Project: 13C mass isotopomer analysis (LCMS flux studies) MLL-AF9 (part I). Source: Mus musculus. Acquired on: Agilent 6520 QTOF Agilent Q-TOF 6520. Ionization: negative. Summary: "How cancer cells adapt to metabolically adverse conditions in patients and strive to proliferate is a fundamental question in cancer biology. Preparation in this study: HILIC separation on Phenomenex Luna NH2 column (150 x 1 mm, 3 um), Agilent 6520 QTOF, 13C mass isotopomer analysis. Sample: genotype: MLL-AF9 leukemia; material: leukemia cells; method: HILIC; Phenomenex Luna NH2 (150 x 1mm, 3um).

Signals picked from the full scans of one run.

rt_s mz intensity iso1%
121 239.059 4.2e3 -
121 654.545 3.8e3 -
121 652.529 3.4e3 -
121 165.040 3.1e3 -
121 780.573 2.9e3 44
121 605.479 2.7e3 44
121 625.503 2.1e3 -
121 756.576 2.1e3 -
121 790.598 2.1e3 -
121 755.561 2.1e3 -
121 333.229 1.8e3 -
121 729.426 1.8e3 69
121 836.634 1.8e3 62
121 515.422 1.5e3 -
121 923.514 1.5e3 59
121 870.692 1.5e3 -
121 466.302 1.4e3 -
121 575.452 1.4e3 -
121 665.302 1.4e3 -
121 775.613 1.3e3 -
121 690.401 1.3e3 -
121 626.537 1.2e3 -
122 223.027 4.2e3 22
122 648.627 3.1e3 44
122 604.494 2.9e3 -
122 757.608 2.4e3 53
122 313.080 2.2e3 -
122 810.679 2.2e3 62
122 765.398 1.9e3 68
122 635.506 1.8e3 -
122 380.264 1.7e3 -
122 406.301 1.4e3 -
122 785.662 1.3e3 70
122 795.591 1.3e3 -
122 863.651 1.2e3 -
123 459.366 3.0e3 -
123 601.235 1.9e3 -
123 831.610 1.7e3 -
123 281.249 1.7e3 -
123 833.616 1.6e3 -
123 377.302 1.4e3 -
123 862.659 1.3e3 -
123 773.600 1.2e3 61
123 785.670 1.2e3 78
123 761.586 1.1e3 -
124 601.366 1.5e3 -
124 732.586 1.2e3 -
125 695.660 3.2e3 -
125 372.301 2.0e3 -
125 515.430 1.6e3 -
125 480.177 1.2e3 -
125 799.561 1.2e3 -
126 735.577 4.4e3 -
126 381.258 3.0e3 -
126 798.570 2.0e3 -
126 756.559 1.7e3 -
126 531.314 1.3e3 -
127 599.367 3.7e3 -
127 709.514 3.3e3 -
127 617.492 3.2e3 48
127 714.629 2.3e3 -
127 1017.222 1.4e3 62
128 698.629 2.4e3 -
129 530.317 2.2e3 -
129 408.286 2.0e3 -
129 852.683 1.3e3 -
130 437.308 3.5e3 -
130 665.559 3.3e3 -
130 740.336 2.1e3 -
131 713.610 2.5e3 -
131 699.627 1.6e3 -
131 408.154 1.3e3 -
131 601.358 1.2e3 -
131 597.358 1.1e3 -
132 731.573 2.7e3 -
133 615.535 3.8e3 -
133 755.548 3.1e3 54
133 616.548 3.1e3 -
133 425.306 2.8e3 -
133 797.561 1.9e3 -
133 741.334 1.5e3 48
133 661.355 1.4e3 -
133 211.131 1.3e3 -
133 128.034 1.2e3 -
134 805.986 3.6e3 -
134 747.375 1.7e3 63
134 727.992 1.6e3 -
134 705.991 1.2e3 -
134 438.312 1.2e3 -
135 696.642 3.5e3 -
135 827.573 3.3e3 62
135 821.646 3.0e3 -
135 717.589 2.6e3 -
135 436.327 1.8e3 -
135 831.603 1.6e3 -
135 601.369 1.5e3 -
135 719.592 1.3e3 -
135 420.794 1.3e3 -
135 853.702 1.2e3 -
136 644.588 4.4e3 -
136 617.506 4.3e3 39
136 700.601 4.1e3 -
136 693.618 3.7e3 -
136 711.602 3.7e3 -
136 392.829 2.8e3 -
136 698.622 2.7e3 -
136 749.589 2.6e3 -
136 589.169 2.6e3 -
136 737.555 2.6e3 -
136 697.634 2.2e3 -
136 589.481 1.7e3 -
136 116.929 1.6e3 -
136 799.551 1.3e3 -
136 982.986 1.2e3 -
136 761.598 1.2e3 -
136 428.785 1.2e3 -
137 712.623 4.3e3 64
137 695.176 4.0e3 62
137 615.545 3.9e3 -
137 616.555 3.9e3 -
137 388.831 3.7e3 -
137 383.066 3.7e3 29
137 424.790 3.3e3 -
137 649.460 3.3e3 -
137 455.059 2.9e3 -
137 575.118 2.8e3 -
137 422.794 2.8e3 -
137 426.789 2.7e3 -
137 1091.246 2.4e3 72
137 674.607 2.3e3 -
137 386.833 2.2e3 -
137 1089.252 1.9e3 92
137 468.160 1.8e3 -
137 360.117 1.5e3 -
137 855.976 1.3e3 -
137 769.570 1.2e3 -
137 767.571 1.2e3 -
138 249.159 2.5e3 -
138 134.893 2.2e3 -
138 247.052 2.0e3 -
138 533.123 1.5e3 -
138 553.192 1.3e3 -
138 667.301 1.2e3 -
139 286.097 4.1e3 -
139 659.197 3.9e3 -
139 526.145 3.5e3 -
139 593.132 3.5e3 -
139 273.153 3.3e3 -
139 539.139 2.9e3 -
139 324.231 2.5e3 -
139 419.081 2.4e3 -
139 267.170 1.8e3 -
139 93.034 1.6e3 -
140 504.288 4.4e3 -
140 628.365 4.3e3 -
140 590.258 4.3e3 -
140 579.323 3.9e3 -
140 319.095 3.8e3 -
140 211.079 3.4e3 -
140 626.348 3.3e3 -
140 944.941 3.3e3 -
140 1051.650 2.9e3 -
140 715.184 2.6e3 -
140 224.067 2.6e3 -
140 487.302 2.1e3 -
140 479.367 2.0e3 -
140 592.257 1.8e3 -
140 1028.641 1.6e3 -
141 616.288 4.3e3 39
141 1011.648 3.7e3 -
141 894.940 3.6e3 -
141 794.950 3.3e3 -
141 844.946 3.0e3 -
141 574.298 2.8e3 -
141 694.955 2.6e3 -
141 744.951 2.5e3 -
141 994.937 2.2e3 -
141 1079.682 2.2e3 -
141 1081.691 2.2e3 -
141 296.083 2.0e3 -
141 1037.669 2.0e3 -
141 644.960 1.9e3 -
141 1013.654 1.9e3 -
142 134.046 3.6e3 -
142 1039.680 3.6e3 50
142 594.963 2.3e3 -
142 356.101 2.2e3 -
142 576.285 2.1e3 -
142 544.966 1.8e3 -
142 430.974 1.6e3 -
142 480.969 1.6e3 -
142 494.966 1.5e3 -
142 1010.570 1.2e3 -
143 682.424 3.8e3 44
143 706.469 1.9e3 -
143 153.991 1.7e3 -
143 130.992 1.5e3 -
143 330.977 1.3e3 -
143 280.981 1.2e3 -
143 828.535 1.2e3 -
